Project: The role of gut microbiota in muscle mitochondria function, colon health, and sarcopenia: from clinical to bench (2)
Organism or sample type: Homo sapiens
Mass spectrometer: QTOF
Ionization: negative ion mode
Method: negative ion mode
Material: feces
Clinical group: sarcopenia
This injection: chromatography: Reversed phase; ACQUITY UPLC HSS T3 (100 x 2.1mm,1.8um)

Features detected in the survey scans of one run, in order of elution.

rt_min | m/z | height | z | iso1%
3.56 | 351.974 | 9.0e2 | - | -
3.56 | 261.089 | 4.8e2 | - | -
3.57 | 387.951 | 1.2e3 | - | -
3.57 | 303.050 | 9.2e2 | - | -
3.57 | 321.905 | 6.7e2 | - | -
3.57 | 119.037 | 4.8e2 | - | -
3.57 | 389.948 | 3.2e2 | - | -
3.58 | 135.045 | 5.8e2 | - | -
3.58 | 323.901 | 5.6e2 | - | -
3.59 | 285.928 | 1.0e3 | - | -
3.59 | 215.093 | 9.3e2 | - | -
3.59 | 285.171 | 7.0e2 | - | -
3.59 | 342.239 | 4.8e2 | - | -
3.59 | 269.913 | 3.7e2 | - | -
3.60 | 89.007 | 3.9e2 | - | -
3.60 | 269.951 | 6.8e2 | - | -
3.60 | 287.925 | 6.5e2 | - | -
3.61 | 211.061 | 1.2e3 | - | -
3.61 | 363.940 | 3.0e2 | - | -
3.61 | 514.891 | 2.4e2 | - | -
3.62 | 361.140 | 8.2e2 | - | -
3.63 | 333.146 | 6.0e2 | - | -
3.63 | 358.197 | 3.7e2 | - | -
3.63 | 145.862 | 3.4e2 | - | -
3.63 | 146.090 | 2.7e2 | - | -
3.64 | 247.155 | 7.8e2 | - | -
3.64 | 217.108 | 7.6e2 | - | -
3.65 | 121.029 | 7.6e2 | - | -
3.65 | 537.341 | 5.2e2 | - | -
3.65 | 349.940 | 6.0e2 | - | -
3.65 | 107.051 | 4.3e2 | - | -
3.66 | 323.161 | 1.2e3 | - | -
3.66 | 223.014 | 5.1e2 | - | -
3.66 | 309.927 | 4.8e2 | - | -
3.66 | 93.035 | 4.3e2 | - | -
3.66 | 121.066 | 3.5e2 | - | -
3.67 | 321.145 | 1.1e3 | - | -
3.67 | 247.059 | 7.9e2 | - | -
3.67 | 385.908 | 7.3e2 | - | -
3.67 | 455.982 | 6.7e2 | - | -
3.67 | 285.005 | 6.2e2 | - | -
3.67 | 250.033 | 5.3e2 | - | -
3.67 | 457.980 | 4.4e2 | - | -
3.67 | 387.905 | 4.2e2 | - | -
3.67 | 323.044 | 4.2e2 | - | -
3.67 | 243.124 | 4.0e2 | - | -
3.67 | 329.102 | 3.8e2 | - | -
3.67 | 189.858 | 3.8e2 | - | -
3.68 | 307.930 | 5.7e2 | - | -
3.68 | 203.129 | 3.9e2 | - | -
3.68 | 357.121 | 3.8e2 | - | -
3.68 | 135.046 | 3.7e2 | - | -
3.68 | 351.937 | 3.3e2 | - | -
3.68 | 171.066 | 2.8e2 | - | -
3.69 | 201.113 | 7.5e2 | - | -
3.69 | 136.077 | 4.1e2 | - | -
3.70 | 89.007 | 2.9e2 | - | -
3.70 | 258.818 | 2.8e2 | - | -
3.70 | 181.087 | 4.8e2 | - | -
3.72 | 254.949 | 3.5e2 | - | -
3.74 | 243.896 | 4.3e2 | - | -
3.74 | 173.013 | 3.0e2 | - | -
3.75 | 504.221 | 4.7e2 | - | -
3.76 | 261.134 | 6.7e2 | - | -
3.76 | 111.082 | 4.9e2 | - | -
3.76 | 184.883 | 4.3e2 | - | -
3.77 | 99.082 | 6.0e2 | - | -
3.77 | 271.948 | 5.0e2 | - | -
3.78 | 198.907 | 5.1e2 | - | -
3.79 | 133.032 | 5.8e2 | - | -
3.79 | 291.987 | 2.9e2 | - | -
3.80 | 225.112 | 6.9e2 | - | -
3.81 | 223.845 | 7.6e2 | - | -
3.82 | 163.040 | 9.4e2 | - | -
3.83 | 505.210 | 9.5e2 | - | -
3.83 | 195.933 | 7.7e2 | - | -
3.83 | 599.338 | 4.7e2 | - | -
3.83 | 143.991 | 2.6e2 | - | -
3.84 | 203.129 | 9.8e2 | - | -
3.84 | 245.895 | 3.9e2 | - | -
3.84 | 219.124 | 3.8e2 | - | -
3.84 | 119.947 | 5.0e2 | - | -
3.84 | 275.149 | 3.0e2 | - | -
3.85 | 858.400 | 5.7e2 | - | -
3.85 | 256.822 | 3.6e2 | - | -
3.86 | 195.066 | 9.5e2 | - | -
3.87 | 209.949 | 1.1e3 | - | -
3.87 | 139.004 | 6.3e2 | - | -
3.87 | 166.866 | 4.5e2 | - | -
3.87 | 181.839 | 3.9e2 | - | -
3.87 | 231.123 | 3.1e2 | - | -
3.88 | 141.017 | 7.6e2 | - | -
3.88 | 316.082 | 6.9e2 | - | -
3.88 | 361.223 | 4.1e2 | - | -
3.88 | 168.888 | 3.9e2 | - | -
3.88 | 194.956 | 3.5e2 | - | -
3.89 | 203.832 | 5.9e2 | - | -
3.89 | 233.092 | 1.1e3 | - | -
3.90 | 305.150 | 5.0e2 | - | -
3.90 | 289.165 | 4.6e2 | - | -
3.90 | 363.941 | 3.0e2 | - | -
3.91 | 313.071 | 1.1e3 | - | -
3.91 | 157.087 | 9.3e2 | - | -
3.91 | 185.082 | 6.3e2 | - | -
3.91 | 351.938 | 5.3e2 | - | -
3.92 | 385.908 | 6.3e2 | - | -
3.92 | 323.045 | 4.9e2 | - | -
3.93 | 301.975 | 6.5e2 | - | -
3.93 | 238.980 | 5.1e2 | - | -
3.93 | 292.925 | 5.1e2 | - | -
3.93 | 416.083 | 3.7e2 | - | -
3.94 | 369.067 | 1.0e3 | - | -
3.94 | 474.025 | 1.0e3 | - | -
3.94 | 323.901 | 9.7e2 | - | -
3.94 | 386.044 | 9.1e2 | - | -
3.94 | 225.011 | 8.6e2 | - | -
3.94 | 405.041 | 6.8e2 | - | -
3.94 | 167.035 | 6.2e2 | - | -
3.94 | 193.816 | 5.6e2 | - | -
3.94 | 586.068 | 5.5e2 | - | -
3.94 | 519.150 | 5.0e2 | - | -
3.94 | 147.046 | 4.6e2 | - | -
3.94 | 300.971 | 4.1e2 | - | -
3.94 | 148.040 | 4.1e2 | - | -
3.94 | 254.952 | 3.7e2 | - | -
3.94 | 265.998 | 1.2e3 | - | -
3.94 | 92.027 | 1.0e3 | - | -
3.94 | 467.032 | 8.7e2 | - | -
3.94 | 290.928 | 8.4e2 | - | -
3.94 | 372.879 | 6.3e2 | - | -
3.94 | 158.847 | 6.1e2 | - | -
3.94 | 93.035 | 5.6e2 | - | -
3.94 | 351.085 | 5.2e2 | - | -
3.94 | 429.086 | 5.0e2 | - | -
3.94 | 459.977 | 4.9e2 | - | -
3.94 | 337.176 | 4.9e2 | - | -
3.94 | 354.912 | 4.4e2 | - | -
3.94 | 198.808 | 3.9e2 | - | -
3.94 | 489.014 | 3.6e2 | - | -
3.94 | 166.833 | 3.3e2 | - | -
3.94 | 95.015 | 3.0e2 | - | -
3.94 | 91.056 | 2.9e2 | - | -
3.95 | 370.882 | 7.2e2 | - | -
3.95 | 139.004 | 6.3e2 | - | -
3.95 | 125.097 | 3.7e2 | - | -
3.95 | 313.016 | 3.3e2 | - | -
3.96 | 480.026 | 2.8e2 | - | -
3.96 | 415.200 | 2.7e2 | - | -
3.97 | 322.134 | 8.7e2 | - | -
3.97 | 263.024 | 5.7e2 | - | -
3.97 | 241.118 | 5.1e2 | - | -
3.97 | 463.269 | 4.8e2 | - | -
3.97 | 387.904 | 4.5e2 | - | -
3.97 | 360.990 | 2.9e2 | - | -
3.98 | 256.155 | 7.8e2 | - | -
3.98 | 446.998 | 5.4e2 | - | -
3.99 | 349.940 | 7.6e2 | - | -
3.99 | 215.129 | 6.3e2 | - | -
3.99 | 600.337 | 6.3e2 | - | -
3.99 | 573.318 | 4.1e2 | - | -
3.99 | 598.183 | 7.1e2 | - | -
3.99 | 563.212 | 6.5e2 | - | -
3.99 | 359.136 | 6.4e2 | - | -
3.99 | 386.156 | 6.2e2 | - | -
3.99 | 214.030 | 5.1e2 | - | -
3.99 | 314.060 | 4.3e2 | - | -
3.99 | 317.035 | 4.0e2 | - | -
4.00 | 241.048 | 1.1e3 | - | -
4.00 | 238.074 | 9.9e2 | - | -
4.00 | 261.160 | 6.2e2 | - | -
4.00 | 185.082 | 6.1e2 | - | -
4.00 | 203.129 | 5.8e2 | - | -
4.00 | 320.907 | 5.7e2 | - | -
4.00 | 111.075 | 4.7e2 | - | -
4.00 | 136.077 | 4.7e2 | - | -
4.00 | 376.923 | 4.6e2 | - | -
4.00 | 141.092 | 3.5e2 | - | -
4.01 | 305.151 | 7.1e2 | - | -
4.01 | 276.020 | 6.0e2 | - | -
4.01 | 298.946 | 5.9e2 | - | -
4.01 | 245.895 | 3.2e2 | - | -
4.02 | 271.155 | 5.5e2 | - | -
4.02 | 374.087 | 4.4e2 | - | -
4.02 | 243.896 | 4.4e2 | - | -
4.02 | 168.888 | 3.7e2 | - | -
4.02 | 343.084 | 3.2e2 | - | -
4.02 | 256.822 | 3.0e2 | - | -
4.02 | 184.882 | 2.9e2 | - | -
4.03 | 365.079 | 6.9e2 | - | -
4.03 | 254.949 | 3.4e2 | - | -
4.03 | 273.165 | 3.0e2 | - | -
4.03 | 337.046 | 2.6e2 | - | -
4.04 | 274.987 | 3.6e2 | - | -
4.04 | 203.885 | 3.5e2 | - | -
4.04 | 981.015 | 3.4e2 | - | -
4.04 | 189.957 | 5.5e2 | - | -
4.04 | 1036.992 | 3.2e2 | - | -
4.06 | 363.098 | 1.1e3 | - | -
4.06 | 127.871 | 7.3e2 | - | -
4.06 | 393.105 | 4.5e2 | - | -
